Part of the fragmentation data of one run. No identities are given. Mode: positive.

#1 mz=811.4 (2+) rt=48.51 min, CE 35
666.1 18.6
680.1 68.2
681.0 8.9
722.3 9.2
723.0 12.2
736.5 100.0
737.5 12.0
788.1 15.8
793.5 8.4
1065.3 8.5
1164.4 18.6
1165.5 13.2
1221.4 9.8
1222.5 6.7

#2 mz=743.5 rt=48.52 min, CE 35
311.3 11.8
532.3 6.6
552.0 10.2
571.3 100.0
602.3 9.1
607.3 42.7
608.3 16.5
645.1 7.6
655.7 28.7
657.2 10.2
679.8 7.4
684.6 18.8
693.6 43.0
725.0 12.7

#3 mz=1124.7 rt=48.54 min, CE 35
863.5 2.4
864.4 3.3
994.7 2.5
995.5 9.6
1037.8 2.6
1038.6 5.5
1062.6 2.5
1065.6 28.1
1066.5 100.0
1067.5 7.5
1096.5 2.9
1105.7 6.5
1106.6 27.3
1107.5 2.5

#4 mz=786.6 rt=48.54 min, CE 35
387.8 7.9
454.1 7.9
502.3 73.9
504.8 10.0
506.4 100.0
524.4 49.1
541.4 11.3
554.4 8.6
603.4 23.3
608.0 14.5
645.4 30.1
663.5 9.4
710.6 9.3
743.6 8.5

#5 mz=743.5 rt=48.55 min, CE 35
379.4 7.8
571.4 100.0
607.3 17.2
610.8 7.7
655.7 18.6
656.3 13.0
680.9 10.2
693.4 40.6
694.3 19.2
700.8 7.8
707.3 8.1
724.9 9.7
728.2 12.0
731.7 11.6

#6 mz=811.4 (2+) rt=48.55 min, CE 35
666.1 18.9
679.7 34.9
680.3 39.2
681.1 12.9
722.6 23.4
736.5 100.0
737.4 25.1
787.8 9.9
788.5 9.6
793.1 8.8
1164.4 18.7
1165.5 18.0
1221.5 9.7
1222.5 8.6

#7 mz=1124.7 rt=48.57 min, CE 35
864.4 3.7
899.6 2.0
949.6 2.9
995.5 10.2
1038.5 6.9
1062.6 2.1
1065.6 18.7
1066.5 100.0
1067.5 9.6
1096.6 4.0
1105.8 3.8
1106.6 26.4
1107.6 2.2

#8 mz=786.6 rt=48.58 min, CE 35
349.4 9.7
388.4 12.3
502.4 100.0
504.8 19.7
506.3 49.3
520.8 11.8
524.2 56.7
603.5 36.9
625.4 10.7
644.5 35.3
645.2 13.5
645.9 13.6
688.4 39.6
767.8 16.8

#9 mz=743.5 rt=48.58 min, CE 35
311.0 8.3
335.2 11.8
497.5 13.4
571.4 100.0
602.6 9.5
607.3 22.0
647.1 13.5
656.0 35.0
656.7 33.5
657.6 8.2
693.5 45.8
694.8 7.3
725.0 13.4
728.3 16.2

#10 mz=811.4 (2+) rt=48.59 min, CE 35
666.0 19.1
680.0 69.7
681.0 10.5
722.6 17.9
736.6 100.0
737.5 16.1
788.5 9.3
793.1 7.2
1065.4 7.3
1066.4 6.1
1164.5 18.6
1165.5 14.1
1221.5 8.7
1222.4 8.6

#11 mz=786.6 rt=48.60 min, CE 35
240.1 9.6
323.0 21.4
445.0 16.9
502.3 100.0
506.4 61.1
524.4 32.9
529.3 20.5
560.1 11.6
592.0 11.3
644.6 32.9
645.5 18.4
648.4 11.5
688.6 13.4
767.9 9.5

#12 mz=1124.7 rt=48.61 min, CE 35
863.4 2.2
864.4 3.8
949.5 2.0
994.7 5.7
995.6 8.3
1037.5 2.8
1038.6 5.7
1065.5 45.3
1066.5 100.0
1067.5 6.9
1096.6 3.6
1105.6 11.9
1106.6 26.4
1107.5 3.2

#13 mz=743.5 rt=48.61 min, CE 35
311.4 11.4
315.5 6.1
571.4 100.0
602.6 9.2
606.2 7.1
607.4 16.7
626.3 6.3
656.0 24.0
680.8 7.9
684.4 11.7
693.5 16.1
694.2 9.4
707.4 6.8
725.4 14.4

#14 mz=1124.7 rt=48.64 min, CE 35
863.5 2.8
864.5 2.6
994.6 4.4
995.5 7.5
1037.7 2.2
1038.5 4.9
1065.5 41.0
1066.5 100.0
1067.6 6.6
1096.6 3.1
1105.6 9.5
1106.5 26.1

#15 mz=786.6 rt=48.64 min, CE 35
319.0 10.9
333.9 13.2
353.5 9.7
401.6 15.6
440.0 22.4
502.3 100.0
506.4 31.7
520.2 11.2
524.3 35.2
603.7 11.3
655.3 28.8
688.4 14.2
711.5 10.3
767.5 35.0

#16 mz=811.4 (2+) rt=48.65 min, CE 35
666.0 23.6
679.8 34.5
680.4 47.6
722.7 17.2
727.7 7.8
736.6 100.0
737.4 21.9
787.8 8.0
788.5 12.3
1065.4 8.7
1164.4 20.1
1165.5 18.2
1221.5 10.1
1222.5 8.3

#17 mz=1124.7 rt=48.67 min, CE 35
864.4 3.4
949.6 2.2
994.5 4.3
995.5 7.5
1037.6 2.2
1038.5 6.0
1065.5 35.8
1066.5 100.0
1067.6 7.3
1096.5 3.2
1105.7 9.0
1106.6 24.6
1107.6 2.3

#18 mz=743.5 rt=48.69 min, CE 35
317.5 5.1
414.7 6.1
487.5 6.0
571.4 100.0
607.2 33.3
608.3 7.8
645.6 6.7
647.0 7.7
655.8 35.0
656.7 8.9
684.2 6.4
693.9 17.7
724.3 4.6
731.3 7.6

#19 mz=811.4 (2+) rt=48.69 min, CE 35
665.8 13.1
666.5 14.5
679.8 34.3
680.5 48.6
722.3 11.0
723.0 12.0
736.5 100.0
737.4 18.2
788.5 10.9
793.0 8.1
1164.5 22.4
1165.5 15.0
1221.5 8.8
1222.5 8.2

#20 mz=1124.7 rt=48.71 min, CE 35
863.4 4.4
864.4 3.0
949.6 2.3
994.5 8.3
995.6 8.1
1037.6 5.1
1038.6 5.6
1065.6 100.0
1066.5 91.7
1067.5 4.6
1095.5 3.7
1096.6 3.2
1105.6 23.4
1106.6 24.8

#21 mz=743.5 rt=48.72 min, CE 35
381.1 4.7
407.4 5.1
524.9 5.0
571.3 100.0
602.2 9.1
606.5 8.1
607.2 34.1
655.6 7.7
656.6 5.7
680.8 5.1
684.4 7.0
693.7 22.1
725.4 17.6
728.5 7.8

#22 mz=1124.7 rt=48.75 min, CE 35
863.4 2.2
864.4 3.1
899.6 2.0
994.6 3.0
995.5 9.1
1037.8 2.5
1038.6 5.9
1065.7 32.3
1066.6 100.0
1067.6 8.1
1096.6 2.8
1105.6 4.3
1106.6 28.3
1107.6 2.1

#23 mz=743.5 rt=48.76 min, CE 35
335.1 7.3
439.2 4.5
571.4 100.0
602.5 5.3
607.3 18.4
646.1 8.4
646.7 14.7
655.7 28.5
693.4 29.2
694.7 5.2
695.6 5.8
707.4 6.2
725.2 13.3
727.9 15.1

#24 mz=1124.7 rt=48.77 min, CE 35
863.5 2.6
864.4 3.0
949.5 2.5
994.5 3.6
995.5 9.2
1037.6 2.8
1038.6 6.7
1065.7 55.6
1066.5 100.0
1067.6 7.6
1096.6 3.9
1105.5 9.7
1106.6 27.8
1107.7 2.7

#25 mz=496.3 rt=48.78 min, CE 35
184.1 48.4
478.3 100.0

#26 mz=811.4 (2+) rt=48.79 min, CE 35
666.1 19.1
679.7 31.9
680.5 46.6
722.6 16.0
727.6 6.5
736.6 100.0
737.4 14.5
788.0 14.7
793.1 9.5
1065.4 9.4
1164.5 21.2
1165.5 13.3
1221.4 8.6
1222.4 8.4

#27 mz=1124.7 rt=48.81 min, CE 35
864.5 3.1
949.6 2.3
995.0 3.2
995.7 5.6
1038.6 5.5
1065.6 17.7
1066.5 100.0
1067.6 8.2
1096.5 3.5
1105.7 3.0
1106.6 25.2

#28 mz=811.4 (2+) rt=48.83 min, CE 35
665.8 12.3
666.5 15.5
680.0 72.0
681.0 11.5
722.6 19.9
727.6 6.9
736.5 100.0
737.4 18.5
788.1 17.9
1065.4 8.3
1164.5 19.9
1165.4 13.5
1221.5 11.0
1222.5 8.9

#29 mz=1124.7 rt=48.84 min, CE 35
864.4 3.6
949.5 2.9
994.5 3.2
995.5 7.1
1037.7 2.4
1038.6 6.0
1065.7 38.5
1066.6 100.0
1067.5 10.4
1096.6 3.8
1105.5 6.3
1106.6 30.5

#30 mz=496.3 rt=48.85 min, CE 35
184.1 43.1
478.3 100.0

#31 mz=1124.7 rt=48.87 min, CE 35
863.5 2.4
864.5 2.3
994.4 4.3
995.5 9.2
1037.6 2.5
1038.6 6.0
1065.6 41.5
1066.5 100.0
1067.6 5.9
1096.5 3.6
1105.6 8.7
1106.6 27.1
1107.6 2.3

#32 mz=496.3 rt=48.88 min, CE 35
184.2 44.2
478.3 100.0

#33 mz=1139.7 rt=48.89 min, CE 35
1010.4 4.3
1053.6 5.1
1081.5 100.0
1082.6 8.2
1111.4 2.9
1121.5 37.2
1122.6 3.5

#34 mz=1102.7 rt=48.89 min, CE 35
339.1 11.2
485.3 17.9
486.2 26.3
607.2 10.1
608.3 16.2
647.3 23.7
648.3 25.3
665.2 71.2
666.3 100.0
892.4 9.6
893.2 9.6
1043.6 10.6
1044.5 16.9
1084.5 29.8

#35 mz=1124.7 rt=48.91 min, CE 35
863.3 2.1
864.4 4.2
949.6 2.9
994.5 3.4
995.5 9.1
1038.6 6.5
1062.7 2.2
1065.7 40.8
1066.6 100.0
1067.5 8.6
1096.6 3.2
1105.6 6.5
1106.6 29.7
1107.5 2.5

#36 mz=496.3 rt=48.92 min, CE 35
184.1 44.6
478.3 100.0

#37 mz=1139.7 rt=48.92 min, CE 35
1010.4 5.4
1053.5 5.4
1081.5 100.0
1082.6 10.2
1111.5 2.9
1121.5 37.6
1122.6 4.1

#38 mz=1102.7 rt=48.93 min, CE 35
339.2 7.4
485.3 14.7
486.2 22.4
487.2 7.4
607.3 13.0
647.3 19.0
648.2 31.0
665.3 76.5
666.2 100.0
892.0 7.6
971.4 8.7
989.4 8.4
1044.3 20.6
1084.5 35.4

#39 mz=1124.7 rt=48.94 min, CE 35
864.4 3.6
949.6 2.7
994.5 4.5
995.5 9.3
1037.7 2.6
1038.6 6.7
1065.6 41.1
1066.5 100.0
1067.5 8.5
1096.6 3.8
1105.6 9.6
1106.6 28.0

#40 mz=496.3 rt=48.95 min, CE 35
184.2 45.7
478.3 100.0

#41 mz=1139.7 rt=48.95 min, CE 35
1010.4 4.2
1053.4 4.5
1081.5 100.0
1082.5 8.8
1111.5 2.7
1121.5 38.2
1122.6 4.2

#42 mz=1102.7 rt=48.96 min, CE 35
339.2 8.8
485.4 21.4
486.3 18.4
487.3 7.2
607.1 11.8
608.3 12.9
647.2 22.0
648.2 22.6
665.2 69.3
666.2 100.0
893.3 6.6
971.4 7.2
1044.4 18.2
1084.7 36.2

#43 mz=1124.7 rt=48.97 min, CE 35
863.5 2.6
864.5 3.9
994.5 5.3
995.5 7.9
1037.7 3.3
1038.5 6.2
1065.5 52.1
1066.5 100.0
1067.6 7.9
1096.5 3.6
1105.6 11.5
1106.6 26.1
1107.6 2.6

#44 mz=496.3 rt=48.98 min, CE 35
184.0 41.9
478.3 100.0

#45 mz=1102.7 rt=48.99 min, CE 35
339.2 7.1
485.2 19.3
486.2 29.8
487.1 6.7
607.3 12.5
608.3 10.6
647.3 23.1
648.2 33.0
665.2 77.2
666.3 100.0
892.4 8.2
989.4 7.4
1044.4 23.0
1084.5 35.8

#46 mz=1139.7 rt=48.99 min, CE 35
914.3 2.1
1010.5 4.6
1053.6 4.0
1081.5 100.0
1082.6 13.1
1111.5 2.3
1121.5 39.5
1122.5 5.2

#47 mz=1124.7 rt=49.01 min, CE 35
864.5 4.0
949.5 2.9
994.5 3.2
995.5 9.4
1037.6 2.0
1038.6 6.1
1062.6 2.0
1065.7 36.2
1066.6 100.0
1067.5 8.1
1096.6 3.1
1105.7 7.7
1106.6 26.8

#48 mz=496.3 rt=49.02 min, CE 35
184.2 44.1
478.3 100.0

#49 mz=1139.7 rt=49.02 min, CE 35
879.3 2.2
1010.4 5.1
1053.6 4.2
1081.4 100.0
1082.6 11.1
1111.5 2.3
1121.5 35.3
1122.6 3.4

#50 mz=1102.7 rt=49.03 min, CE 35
339.1 8.8
485.3 20.5
486.3 29.1
487.4 8.6
607.1 10.9
647.2 27.5
648.3 31.2
665.2 89.4
666.3 100.0
892.3 10.1
893.3 7.7
1043.5 7.9
1044.5 27.7
1084.6 46.0

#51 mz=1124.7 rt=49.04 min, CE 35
863.3 2.8
864.4 4.6
949.6 2.5
994.5 4.8
995.6 9.8
1037.6 3.3
1038.6 6.8
1065.7 63.4
1066.6 100.0
1067.6 7.0
1096.6 3.6
1105.6 9.2
1106.6 29.3

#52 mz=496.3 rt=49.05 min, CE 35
184.1 42.0
478.3 100.0

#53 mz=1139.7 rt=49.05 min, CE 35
1010.5 4.7
1053.5 5.2
1081.4 100.0
1082.6 10.2
1111.5 2.6
1121.5 39.4
1122.6 3.8

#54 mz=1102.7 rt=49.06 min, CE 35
339.2 7.7
485.3 20.3
486.3 27.4
487.2 7.6
607.3 6.8
608.2 10.5
647.3 18.0
648.2 23.9
665.2 84.2
666.3 100.0
892.4 6.9
971.4 6.4
1044.2 29.9
1084.5 39.6

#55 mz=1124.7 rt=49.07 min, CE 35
863.4 2.3
864.4 3.6
949.5 2.1
994.8 3.5
995.6 6.9
1038.6 6.1
1065.7 30.2
1066.6 100.0
1067.5 8.7
1096.6 2.7
1105.6 4.7
1106.6 28.7
1107.5 2.1

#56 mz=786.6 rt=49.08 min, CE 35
340.3 16.7
476.4 15.6
502.4 100.0
505.3 5.4
506.4 29.4
524.5 33.3
614.4 11.8
656.3 5.1
726.2 3.6
754.5 8.6
768.2 25.9

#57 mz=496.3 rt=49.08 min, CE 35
184.1 41.0
478.3 100.0

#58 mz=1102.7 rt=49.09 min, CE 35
339.1 7.8
485.3 21.1
486.2 20.9
487.2 7.1
607.2 8.4
608.3 8.8
647.2 18.9
648.3 24.3
665.2 62.5
666.3 100.0
892.4 9.9
1044.5 19.7
1084.0 13.7
1084.6 25.1

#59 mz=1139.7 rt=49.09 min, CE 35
1010.4 4.6
1053.4 4.4
1081.5 100.0
1082.6 9.6
1111.5 2.5
1121.5 36.5
1122.5 3.6

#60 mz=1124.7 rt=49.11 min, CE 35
863.3 2.5
864.4 4.1
949.5 2.4
994.7 5.2
995.5 7.6
1037.6 3.5
1038.5 6.0
1062.7 2.2
1065.6 45.6
1066.5 100.0
1067.6 6.7
1096.5 3.6
1105.6 10.6
1106.6 27.6

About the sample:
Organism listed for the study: Spinacia oleracea
Acquired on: LTQ-FT (Thermo Fisher Scientific)
This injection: treatment: normal film; organism: Spinacia oleracea; tissue: leaf; cultivar: Kurohaminstarland
Repository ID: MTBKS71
